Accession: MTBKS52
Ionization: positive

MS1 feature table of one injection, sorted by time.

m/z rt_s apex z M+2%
411.118 215 2.0e0 - -
102.093 215 5.1e0 - -
500.087 216 2.0e0 - -
563.138 216 2.6e1 - -
111.023 216 2.4e1 - -
102.013 216 7.7e0 - -
156.962 216 5.1e0 - -
100.513 217 7.1e0 - -
613.149 217 3.1e1 - -
130.159 217 1.1e1 - -
236.944 217 9.1e0 - -
165.060 217 3.0e0 - -
112.018 219 1.4e1 - -
115.963 219 8.6e0 - -
463.057 220 8.1e0 - -
258.898 220 4.1e0 - -
598.235 220 4.1e0 - -
116.069 220 3.0e0 - -
111.019 222 3.6e1 - -
115.969 222 7.4e0 - -
102.015 222 5.1e0 - -
401.161 222 3.7e1 - -
142.966 222 7.1e0 - -
102.127 222 3.0e0 - -
186.960 223 3.5e1 - -
488.285 223 2.0e0 - -
165.979 224 3.0e0 - -
110.018 224 1.0e1 - -
155.969 224 3.0e0 - -
236.941 225 5.1e0 - -
667.868 225 3.0e0 - -
114.974 226 1.5e1 - -
102.099 226 6.8e0 - -
145.929 227 1.1e1 - -
116.976 227 3.0e0 - -
619.153 228 1.0e1 - -
112.015 228 8.1e0 - -
583.873 228 7.1e0 - -
318.043 229 1.1e1 - -
111.986 229 1.9e1 - -
110.018 230 8.1e0 - -
100.508 230 8.1e0 - -
141.963 230 3.5e1 - -
408.181 231 3.6e1 - -
407.172 231 1.3e1 - -
579.133 231 3.1e1 - -
584.151 231 2.5e1 - -
1161.303 231 2.4e1 - -
246.185 232 1.0e1 - -
130.005 232 5.1e0 - -
587.155 232 2.4e1 - -
600.114 232 1.7e1 - -
708.070 232 9.1e0 - -
659.108 233 9.1e0 - -
184.992 233 5.1e0 - -
110.024 234 8.1e0 - -
172.003 234 8.1e0 - -
633.149 235 2.8e1 - -
666.088 235 2.5e1 - -
130.014 235 8.1e0 - -
1275.232 235 2.3e1 - -
102.092 235 9.7e0 - -
634.132 235 9.1e0 - -
625.134 236 4.1e0 - -
167.139 236 3.0e0 - -
145.929 237 1.0e1 - -
179.077 237 1.0e1 - -
105.034 237 4.1e0 - -
126.952 237 4.1e0 - -
111.983 238 1.8e1 - -
758.205 238 1.3e1 - -
177.050 238 6.1e0 - -
140.989 238 3.0e0 - -
581.146 239 3.7e1 - -
111.021 239 2.7e1 - -
182.972 239 1.1e1 - -
431.258 239 5.1e0 - -
100.509 240 8.1e0 - -
169.981 241 9.5e0 - -
442.139 241 2.9e1 - -
110.022 243 1.0e1 - -
451.125 243 2.4e1 - -
171.151 244 5.1e0 - -
145.929 245 8.1e0 - -
151.039 247 2.9e1 - -
154.999 247 1.0e1 - -
112.955 248 8.1e0 - -
620.088 249 1.5e1 - -
584.120 249 9.1e0 - -
159.978 249 6.1e0 - -
330.551 250 3.4e1 1 -
1130.324 250 2.5e1 - -
664.071 250 3.8e1 - -
708.066 250 1.0e1 - -
115.969 251 1.2e1 - -
112.961 251 1.1e1 - -
159.965 253 9.1e0 - -
142.963 253 1.0e1 - -
145.935 254 1.2e1 - -
946.177 256 1.2e1 - -
